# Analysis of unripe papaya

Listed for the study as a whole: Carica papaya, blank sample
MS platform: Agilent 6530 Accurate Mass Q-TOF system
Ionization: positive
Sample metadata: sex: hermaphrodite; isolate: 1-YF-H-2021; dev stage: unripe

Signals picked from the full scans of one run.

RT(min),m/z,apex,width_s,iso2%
2.96,123.044,3.0e3,5,-
2.96,193.928,1.6e3,14,-
2.97,159.968,1.5e3,24,-
2.97,149.044,1.3e3,5,-
2.98,122.054,2.7e3,21,-
2.98,100.937,1.3e3,3,-
3.00,343.129,1.8e3,5,-
3.00,249.994,1.7e3,5,-
3.02,100.941,1.2e3,3,-
3.02,99.926,1.6e3,10,-
3.02,193.932,1.3e3,3,-
3.02,124.961,1.2e3,2,-
3.04,343.134,1.3e3,6,-
3.04,176.087,1.2e3,2,-
3.04,149.044,1.5e3,9,-
3.05,142.965,1.6e3,2,-
3.05,89.940,1.3e3,17,-
3.05,156.970,1.2e3,4,-
3.06,184.985,1.4e3,8,-
3.06,206.100,1.2e3,2,-
3.09,249.996,1.7e3,9,-
3.10,430.154,2.4e3,6,-
3.10,109.944,1.4e3,16,-
3.10,100.936,1.2e3,2,-
3.10,114.055,1.2e3,6,-
3.11,121.139,1.5e3,7,-
3.12,149.046,1.2e3,2,-
3.13,133.066,1.6e3,42,-
3.13,172.973,1.3e3,2,-
3.14,143.960,1.3e3,15,-
3.14,261.107,2.7e3,6,-
3.17,193.930,1.5e3,5,-
3.17,140.956,2.3e3,2,-
3.17,186.961,2.0e3,8,-
3.18,139.967,1.4e3,7,-
3.18,154.968,1.3e3,2,-
3.19,142.963,1.8e3,17,-
3.19,172.971,1.5e3,9,-
3.19,694.138,1.3e3,12,-
3.20,131.930,1.4e3,20,-
3.20,124.962,1.2e3,26,-
3.21,176.933,1.9e3,2,-
3.21,114.979,1.3e3,3,-
3.22,100.934,1.5e3,10,-
3.22,122.053,2.5e3,21,-
3.22,99.968,1.2e3,7,-
3.23,186.962,1.6e3,4,-
3.23,191.952,1.2e3,3,-
3.25,99.928,1.4e3,8,-
3.26,140.954,2.9e3,13,-
3.27,191.955,1.3e3,24,-
3.29,172.975,1.3e3,2,-
3.29,140.954,3.1e3,6,-
3.30,139.965,1.5e3,1,-
3.30,77.502,1.3e3,16,-
3.31,156.968,1.2e3,4,-
3.32,193.931,1.3e3,6,-
3.32,112.958,1.8e3,13,-
3.33,117.937,1.4e3,6,-
3.33,109.944,1.5e3,29,-
3.34,121.138,1.6e3,12,-
3.34,434.237,1.2e3,7,-
3.34,959.964,1.5e3,21,-
3.35,131.929,1.4e3,5,-
3.36,193.927,1.6e3,1,-
3.36,176.930,2.1e3,42,-
3.36,100.933,1.4e3,2,-
3.37,77.501,1.3e3,12,-
3.37,154.966,1.2e3,5,-
3.39,371.144,2.7e3,5,-
3.39,143.958,1.2e3,5,-
3.39,99.925,1.2e3,2,-
3.39,191.954,1.3e3,11,-
3.39,99.927,1.5e3,9,-
3.41,100.932,1.8e3,2,-
3.41,149.044,1.4e3,13,-
3.42,172.975,1.9e3,6,-
3.42,959.965,1.7e3,21,-
3.42,249.995,1.9e3,19,-
3.44,186.959,1.5e3,2,-
3.45,139.966,1.6e3,9,-
3.45,193.928,1.4e3,5,-
3.48,114.982,2.0e3,38,-
3.48,89.940,1.3e3,22,-
3.49,159.970,1.3e3,9,-
3.49,140.954,2.8e3,21,-
3.49,143.960,1.3e3,16,-
3.51,122.053,2.9e3,21,-
3.52,112.960,1.4e3,4,-
3.53,186.962,1.6e3,9,-
3.53,131.931,1.3e3,25,-
3.53,193.930,1.2e3,8,-
3.54,434.237,1.8e3,10,-
3.55,159.971,1.2e3,2,-
3.56,98.982,2.8e3,36,-
3.58,142.963,1.9e3,8,-
3.59,114.983,1.4e3,2,-
3.60,139.967,1.5e3,6,-
3.62,121.138,1.6e3,21,-
3.63,176.027,1.3e3,9,-
